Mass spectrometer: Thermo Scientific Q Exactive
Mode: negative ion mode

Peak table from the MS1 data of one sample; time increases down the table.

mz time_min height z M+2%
188.046 9.09 2.0e5 - -
131.084 9.10 5.2e5 - -
117.019 9.10 4.7e5 - -
190.109 9.10 1.7e5 - -
132.094 9.11 2.8e5 1 -
132.091 9.11 5.9e5 1 -
141.071 9.11 2.7e5 - -
103.040 9.12 2.4e5 - -
130.031 9.13 6.6e5 - -
140.964 9.14 3.2e5 - -
115.077 9.15 3.9e5 - -
130.144 9.16 7.2e5 1 -
130.028 9.16 2.2e5 - -
130.146 9.17 3.8e5 1 -
159.066 9.17 7.0e5 - -
141.070 9.17 3.1e5 - -
116.935 9.20 5.3e5 - -
130.041 9.20 1.6e6 - -
115.077 9.21 4.1e5 - -
103.040 9.22 2.5e5 - -
101.061 9.23 2.6e5 - -
87.009 9.24 6.4e5 - -
130.031 9.24 5.6e5 - -
130.144 9.25 5.6e5 - -
141.071 9.27 3.0e5 - -
130.029 9.28 4.6e5 1 -
106.041 9.30 2.2e5 - -
130.041 9.31 1.3e6 1 -
130.029 9.31 4.6e5 - -
128.036 9.32 1.2e6 - -
115.077 9.32 3.7e5 - -
130.145 9.33 4.4e5 - -
101.061 9.33 2.3e5 - -
131.035 9.36 2.2e5 - -
130.031 9.37 5.2e5 - -
126.905 9.37 5.0e5 - -
124.984 9.37 3.8e5 - -
130.029 9.38 4.8e5 - -
101.061 9.39 2.5e5 - -
140.964 9.40 3.5e5 - -
130.134 9.41 1.4e6 - -
130.031 9.42 5.4e5 - -
116.935 9.44 5.4e5 - -
140.963 9.44 3.2e5 - -
130.029 9.45 5.3e5 - -
130.144 9.47 5.5e5 - -
115.077 9.47 3.7e5 - -
131.035 9.48 2.1e5 - -
130.135 9.48 1.5e6 - -
130.039 9.50 1.4e6 - -
126.905 9.50 5.0e5 - -
130.145 9.50 5.3e5 - -
130.137 9.51 2.7e5 - -
126.905 9.52 5.0e5 - -
143.991 9.52 2.2e5 - -
179.038 9.52 8.1e5 - -
288.077 9.52 3.3e5 - -
212.835 9.52 2.7e5 - -
130.040 9.53 1.5e6 - -
223.798 9.53 3.5e5 - -
214.833 9.55 2.6e5 - -
283.079 9.55 1.7e5 - -
221.801 9.55 2.6e5 - -
130.031 9.56 5.0e5 - -
130.144 9.57 5.0e5 - -
131.035 9.57 1.9e5 - -
130.134 9.58 1.4e6 - -
141.070 9.58 3.7e5 - -
128.036 9.59 3.7e5 1 -
140.964 9.60 3.8e5 - -
136.863 9.62 8.0e5 - -
130.134 9.63 1.2e6 - -
131.035 9.63 1.8e5 - -
140.963 9.64 3.8e5 - -
133.051 9.64 1.7e5 - -
130.135 9.65 1.0e6 - -
179.038 9.65 7.5e5 - -
130.042 9.66 4.1e5 - -
131.035 9.67 2.0e5 - -
130.030 9.69 3.3e5 - -
140.963 9.70 3.7e5 - -
223.020 9.71 4.6e5 - -
130.134 9.71 8.4e5 - -
130.041 9.72 6.9e5 - -
156.991 9.74 9.2e5 - -
130.145 9.74 2.8e5 - -
140.964 9.76 3.6e5 - -
130.040 9.76 6.9e5 1 -
179.038 9.78 6.9e5 - -
299.006 9.79 2.9e5 - -
130.029 9.79 1.9e5 - -
131.035 9.79 1.7e5 - -
236.971 9.82 2.9e5 - -
130.143 9.82 2.0e5 - -
234.976 9.82 6.9e5 - -
115.004 9.83 2.1e5 - -
130.041 9.85 4.6e5 - -
141.071 9.86 3.6e5 - -
130.040 9.86 5.3e5 - -
141.069 9.87 2.8e5 - -
201.026 9.89 8.1e5 1 -
130.133 9.89 3.3e5 - -
515.103 9.92 3.0e5 1 -
256.996 9.92 1.8e5 - -
337.045 9.92 8.1e5 1 -
360.072 9.92 2.6e5 - -
174.992 9.93 1.5e6 1 -
231.124 9.94 4.9e5 1 -
130.135 9.94 4.6e5 - -
132.982 9.95 5.7e5 - -
129.019 9.96 4.9e5 - -
322.069 9.96 4.5e5 1 -
259.074 9.96 4.6e5 - -
299.092 9.97 2.2e5 - -
201.113 9.98 7.0e5 1 -
213.041 9.98 5.6e5 1 -
259.119 9.98 4.0e5 - -
243.124 9.98 2.6e5 - -
199.098 9.98 2.5e5 - -
307.041 9.98 2.4e5 - -
207.030 9.98 2.3e5 - -
319.095 9.98 2.3e5 - -
306.049 9.98 5.6e5 - -
229.108 9.98 4.6e5 - -
187.073 9.98 3.9e5 - -
90.971 9.98 3.5e5 - -
221.046 9.98 3.3e5 - -
231.099 9.98 2.3e5 - -
142.996 9.99 4.4e5 - -
169.087 9.99 1.9e5 - -
227.056 9.99 4.6e5 1 -
116.035 9.99 3.1e5 - -
171.066 10.00 1.2e6 1 -
217.108 10.00 1.1e6 1 -
127.077 10.00 9.6e5 1 -
189.077 10.00 7.3e5 1 -
157.014 10.00 4.9e5 - -
127.040 10.00 4.8e5 - -
199.061 10.00 3.9e5 - -
197.009 10.00 3.1e5 - -
197.082 10.00 2.7e5 - -
247.083 10.00 2.3e5 - -
261.098 10.00 2.1e5 - -
271.119 10.00 1.9e5 - -
181.014 10.00 1.8e5 - -
203.056 10.00 1.1e6 1 -
157.051 10.00 8.6e5 1 -
229.072 10.00 6.1e5 1 -
243.051 10.00 5.6e5 - -
259.082 10.00 5.3e5 1 -
518.102 10.00 4.6e5 1 -
245.103 10.00 4.3e5 1 -
309.040 10.00 3.2e5 - -
105.019 10.00 3.1e5 - -
287.114 10.00 3.1e5 - -
257.103 10.00 2.9e5 - -
203.093 10.00 2.9e5 - -
320.056 10.00 2.7e5 - -
227.068 10.00 2.7e5 - -
275.078 10.00 2.6e5 - -
292.061 10.00 2.6e5 - -
125.025 10.00 2.5e5 - -
241.072 10.00 2.4e5 - -
196.025 10.00 2.4e5 - -
275.114 10.00 2.1e5 - -
227.093 10.00 2.1e5 - -
289.093 10.00 1.9e5 - -
231.088 10.01 1.2e6 1 -
217.072 10.01 1.1e6 1 -
196.062 10.01 1.0e6 1 -
215.056 10.01 9.4e5 - -
201.077 10.01 9.4e5 1 -
216.099 10.01 9.3e5 - -
159.030 10.01 9.2e5 1 -
215.093 10.01 8.2e5 - -
213.077 10.01 5.3e5 1 -
99.045 10.01 4.9e5 - -
306.041 10.01 4.6e5 - -
153.019 10.01 4.5e5 - -
241.012 10.01 4.4e5 - -
231.051 10.01 4.2e5 - -
243.088 10.01 4.0e5 - -
199.969 10.01 3.9e5 - -
257.067 10.01 3.8e5 1 -
245.067 10.01 3.7e5 - -
303.109 10.01 3.3e5 - -
185.082 10.01 3.2e5 - -
247.119 10.01 3.0e5 - -
271.083 10.01 3.0e5 - -
143.035 10.01 2.6e5 - -
233.103 10.01 2.5e5 - -
103.040 10.01 2.4e5 - -
233.067 10.01 2.0e5 - -
290.071 10.01 1.9e5 1 -
285.098 10.01 1.8e5 - -
171.030 10.01 1.7e5 - -
187.098 10.01 1.5e6 1 -
187.025 10.01 1.5e6 1 -
265.083 10.01 6.5e5 1 -
177.096 10.01 3.1e5 - -
100.986 10.01 2.9e5 - -
304.061 10.01 2.8e5 - -
219.051 10.01 2.7e5 - -
200.020 10.01 2.4e5 - -
221.067 10.01 2.0e5 - -
279.095 10.02 2.5e5 - -
135.030 10.02 8.4e5 - -
224.024 10.03 8.1e5 - -
152.986 10.03 5.5e5 - -
72.993 10.03 2.9e5 - -
144.976 10.04 1.8e5 - -
273.098 10.04 1.0e6 - -
362.103 10.04 6.2e5 1 -
254.982 10.04 3.1e5 - -
228.088 10.04 2.7e5 - -
178.072 10.04 2.5e5 - -
350.110 10.04 2.5e5 - -
165.040 10.05 8.0e5 - -
217.036 10.05 6.8e5 1 -
160.070 10.05 3.9e5 - -
115.077 10.05 6.2e5 - -
144.958 10.07 3.0e5 - -
205.072 10.08 2.9e5 - -
101.061 10.08 2.8e5 - -
140.035 10.09 1.1e6 1 -
182.010 10.10 2.2e5 - -
94.030 10.10 2.0e5 - -
184.025 10.11 1.1e6 1 -
96.046 10.11 8.5e5 - -
166.996 10.11 5.8e5 - -
130.041 10.11 2.4e5 - -
113.061 10.11 3.4e5 - -
130.135 10.11 2.6e5 - -
187.061 10.13 7.6e5 1 -
150.040 10.13 4.7e5 - -
229.992 10.13 6.8e5 1 -
348.087 10.14 1.1e6 1 -
230.047 10.15 2.6e5 - -
175.061 10.15 7.9e5 - -
149.047 10.15 5.3e5 - -
71.014 10.15 4.5e5 - -
102.028 10.16 3.2e5 - -
175.025 10.16 2.0e5 - -
292.011 10.18 2.2e5 - -
141.071 10.19 1.8e5 - -
253.087 10.19 6.2e5 1 -
130.134 10.19 2.4e5 - -
179.038 10.20 9.1e5 - -
125.007 10.22 3.3e5 - -
164.000 10.22 2.2e5 - -
271.004 10.22 8.7e5 1 9
249.022 10.22 7.4e5 - -
79.957 10.22 3.6e5 - -
327.064 10.22 1.9e5 - -
206.011 10.23 4.6e5 - -
181.966 10.24 1.8e5 - -
208.985 10.25 8.7e5 - -
140.963 10.25 1.8e5 - -
163.040 10.26 2.4e5 - -
179.038 10.27 9.7e5 - -
262.070 10.27 6.2e5 - -
126.905 10.27 3.6e5 - -
123.965 10.28 2.0e5 - -
180.145 10.29 2.1e5 - -
235.954 10.31 2.4e5 - -
126.905 10.34 4.0e5 - -
202.049 10.36 3.5e5 - -
302.046 10.39 3.5e5 - -
126.905 10.45 4.3e5 - -
106.041 10.46 4.3e5 - -
116.119 10.47 1.7e5 - -
173.046 10.48 1.6e6 - -
85.030 10.48 3.1e5 - -
176.984 10.49 1.8e5 - -
116.031 10.49 5.2e5 - -
265.044 10.50 1.7e5 - -
290.089 10.51 1.7e5 - -
119.947 10.51 1.7e5 - -
126.905 10.53 4.3e5 - -
116.032 10.54 6.6e5 - -
76.970 10.54 2.6e5 - -
140.964 10.54 1.8e5 - -
99.045 10.54 8.3e5 1 -
119.017 10.55 1.3e6 - -
148.044 10.55 1.0e6 - -
116.112 10.56 5.8e5 - -
126.905 10.57 4.4e5 - -
116.033 10.58 6.1e5 - -
111.009 10.58 3.2e5 - -
116.032 10.59 7.7e5 - -
101.061 10.59 4.3e5 - -
181.010 10.61 3.3e5 - -
116.025 10.61 2.8e5 - -
259.130 10.61 2.5e5 1 -
116.121 10.61 2.3e5 - -
148.044 10.61 9.2e5 - -
189.041 10.61 4.2e5 - -
116.023 10.64 2.7e5 - -
172.958 10.64 2.6e5 - -
116.119 10.65 3.1e5 - -
116.032 10.66 8.4e5 - -
116.111 10.67 9.2e5 - -
124.984 10.67 2.5e5 - -
116.025 10.68 2.9e5 - -
116.032 10.69 9.1e5 - -
198.075 10.71 8.6e5 - -
116.120 10.71 3.3e5 - -
116.112 10.71 9.3e5 1 -
117.069 10.71 2.7e5 - -
134.895 10.72 6.2e5 - -
126.905 10.72 4.9e5 - -
116.023 10.72 3.4e5 - -
140.964 10.73 1.7e5 - -
156.064 10.74 2.7e5 - -
126.905 10.76 4.8e5 - -
212.060 10.76 2.4e5 - -
118.076 10.78 3.2e5 - -
201.077 10.78 2.7e5 - -
116.111 10.78 7.6e5 1 -
130.987 10.79 1.8e5 - -
126.905 10.80 5.2e5 - -
114.936 10.80 1.4e6 - -
132.038 10.80 7.5e5 1 -
113.025 10.80 2.8e5 - -
83.025 10.81 2.2e5 - -
87.045 10.81 1.1e6 1 -
116.031 10.81 6.6e5 - -
252.074 10.81 3.3e5 - -
116.121 10.82 3.2e5 - -
273.053 10.82 2.9e5 - -
116.024 10.83 3.2e5 - -
116.113 10.84 7.4e5 - -
202.072 10.84 1.9e5 - -
116.119 10.84 2.9e5 - -
131.082 10.84 1.7e5 - -
173.009 10.87 8.7e5 1 -
126.905 10.88 5.0e5 - -
131.091 10.89 5.6e5 - -
116.032 10.89 8.3e5 - -
116.973 10.91 2.1e5 - -
116.120 10.91 2.5e5 - -
117.038 10.91 1.8e5 - -
189.077 10.92 2.8e5 - -
184.997 10.92 2.4e5 - -
116.031 10.94 6.2e5 - -
184.994 10.94 2.5e5 - -
116.023 10.94 2.3e5 - -
363.098 10.94 2.1e5 - -
126.905 10.94 4.5e5 - -
75.009 10.95 5.9e5 - -
116.121 10.95 1.8e5 - -
175.047 10.95 1.9e5 - -
116.025 10.95 1.9e5 - -
114.936 10.96 1.3e6 - -
253.087 10.96 2.1e5 - -
117.038 10.97 2.1e5 - -
173.046 10.97 3.9e5 - -
141.070 10.97 1.7e5 - -
87.009 10.98 5.0e5 - -
116.113 10.98 5.0e5 - -
185.159 10.98 2.6e5 - -
116.973 11.02 2.6e5 - -
302.156 11.03 1.4e6 - -
114.936 11.04 1.4e6 - -
134.895 11.04 5.1e5 - -
248.195 11.04 2.0e5 - -
184.979 11.06 1.8e5 - -
126.905 11.07 4.2e5 - -
106.041 11.08 2.2e5 - -
116.033 11.08 3.2e5 - -
185.171 11.09 1.8e5 - -
185.155 11.09 6.4e5 - -
134.895 11.09 5.7e5 - -
184.995 11.10 5.8e5 - -
116.112 11.11 3.3e5 - -
185.174 11.12 2.2e5 - -
184.982 11.12 1.7e5 - -
126.905 11.13 4.0e5 - -
366.151 11.14 4.3e5 - -
220.946 11.14 1.8e5 - -
116.033 11.15 2.8e5 - -
114.936 11.17 1.4e6 - -
134.895 11.17 5.9e5 - -
117.038 11.17 5.0e5 - -
126.905 11.18 4.1e5 - -
185.172 11.18 2.7e5 - -
223.057 11.18 2.2e5 - -
91.031 11.19 4.3e5 - -
87.009 11.20 5.0e5 - -
187.061 11.20 1.8e5 - -
91.031 11.21 5.4e5 - -
128.072 11.21 3.1e5 - -
459.137 11.21 2.0e5 - -
252.074 11.21 4.0e5 - -
184.979 11.21 2.9e5 - -
304.061 11.21 1.9e5 - -
134.895 11.22 6.4e5 - -
437.155 11.23 7.4e5 - -
389.121 11.23 3.8e5 - -
184.998 11.23 5.1e5 - -
